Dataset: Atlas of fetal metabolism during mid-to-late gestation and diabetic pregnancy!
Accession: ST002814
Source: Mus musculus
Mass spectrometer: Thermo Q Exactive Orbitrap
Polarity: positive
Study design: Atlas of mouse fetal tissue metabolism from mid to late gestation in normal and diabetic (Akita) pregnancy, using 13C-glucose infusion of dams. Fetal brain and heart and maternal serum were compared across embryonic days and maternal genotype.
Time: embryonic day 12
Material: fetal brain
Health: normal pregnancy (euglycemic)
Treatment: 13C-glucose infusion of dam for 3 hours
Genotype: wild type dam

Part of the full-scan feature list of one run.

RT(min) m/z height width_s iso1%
7.97 367.2085 2.1e5 24 -
7.97 339.1062 1.8e5 24 -
7.97 353.1063 1.7e5 33 -
7.97 80.9731 1.0e5 24 -
7.97 148.0109 1.0e5 25 -
7.97 355.1130 9.6e4 22 -
7.97 377.1481 8.6e4 30 -
7.97 425.0414 5.8e4 24 -
7.97 150.0167 5.6e4 21 -
8.03 378.1215 1.2e5 19 -
8.08 183.8729 2.1e5 33 30
8.08 222.0280 1.8e5 34 -
8.08 297.5867 1.8e5 22 -
8.08 336.1384 1.3e5 16 -
8.08 384.1126 4.3e4 16 -
8.13 381.1008 1.6e5 16 -
8.13 359.1666 1.4e5 19 -
8.13 351.1080 1.3e5 16 -
8.13 263.0531 1.2e5 56 -
8.13 116.0340 1.2e5 13 -
8.13 185.0499 8.1e4 19 -
8.13 191.1633 6.2e4 141 -
8.13 301.1255 5.5e4 13 -
8.18 402.1526 1.9e5 19 -
8.18 404.1593 1.7e5 19 34
8.18 246.0782 1.3e5 41 -
8.18 88.0394 9.2e4 25 -
8.18 102.1277 7.4e4 22 -
8.18 302.0619 6.8e4 19 -
8.18 179.0643 6.6e4 19 -
8.18 298.0950 4.7e4 19 -
8.24 184.0928 1.6e5 13 -
8.24 378.0669 1.3e5 13 -
8.24 245.0597 1.0e5 19 -
8.24 195.0023 9.7e4 13 -
8.24 403.1558 8.8e4 19 -
8.24 156.0549 7.1e4 19 -
8.24 198.0361 6.4e4 16 -
8.24 112.0867 5.2e4 546 -
8.24 156.0822 5.0e4 45 -
8.24 280.2619 4.8e4 45 -
8.24 125.0706 4.5e4 199 -
8.24 164.0547 4.0e4 19 -
8.24 238.0911 3.9e4 26 -
8.24 237.1949 3.1e4 545 -
8.29 190.0464 1.1e5 13 -
8.29 282.1169 1.0e5 16 -
8.29 263.0482 9.1e4 50 -
8.29 417.0888 7.5e4 13 -
8.29 340.0259 6.9e4 32 -
8.29 560.0760 5.8e4 16 -
8.29 310.1114 4.3e4 19 -
8.29 318.1280 3.8e4 80 -
8.29 161.0912 2.3e4 23 -
8.29 290.2673 1.8e4 336 -
8.34 431.0704 2.2e5 16 -
8.34 356.0849 1.6e5 19 15
8.34 264.0461 1.2e5 47 -
8.34 359.0945 8.4e4 16 -
8.34 159.1119 7.5e4 54 -
8.34 264.0531 5.4e4 32 -
8.34 423.1806 3.2e4 51 -
8.34 279.1271 3.0e4 16 -
8.34 112.0503 2.6e4 26 -
8.34 365.1038 2.6e4 19 -
8.34 180.1589 2.4e4 58 -
8.40 212.1259 1.9e5 23 -
8.40 445.0584 1.8e5 19 -
8.40 205.0809 1.5e5 19 -
8.40 212.0567 9.3e4 29 -
8.40 384.0544 8.6e4 16 -
8.40 212.0136 8.3e4 22 -
8.40 606.1417 8.3e4 16 -
8.40 300.0366 7.3e4 26 -
8.40 317.0630 6.5e4 26 -
8.40 455.0732 4.5e4 16 -
8.40 318.0473 3.4e4 19 -
8.40 282.0264 3.2e4 23 -
8.40 387.0644 3.1e4 13 -
8.40 442.1827 2.9e4 16 -
8.40 299.3040 2.3e4 113 -
8.40 322.0355 2.2e4 13 -
8.40 275.0372 2.1e4 13 -
8.45 325.0413 1.6e5 19 17
8.45 216.0132 1.1e5 19 -
8.45 213.0932 1.0e5 64 -
8.45 845.1459 9.7e4 13 -
8.45 204.1221 8.8e4 38 -
8.45 260.0517 8.8e4 19 -
8.45 656.0935 8.0e4 13 -
8.45 172.0711 4.6e4 23 -
8.45 342.0677 4.4e4 16 -
8.45 249.9977 4.1e4 19 -
8.45 380.1894 3.7e4 179 -
8.45 519.1235 2.8e4 13 -
8.45 616.1739 2.3e4 45 -
8.45 168.0647 2.2e4 26 -
8.45 343.1214 2.2e4 16 -
8.45 373.1095 2.2e4 16 -
8.45 165.1126 2.0e4 106 -
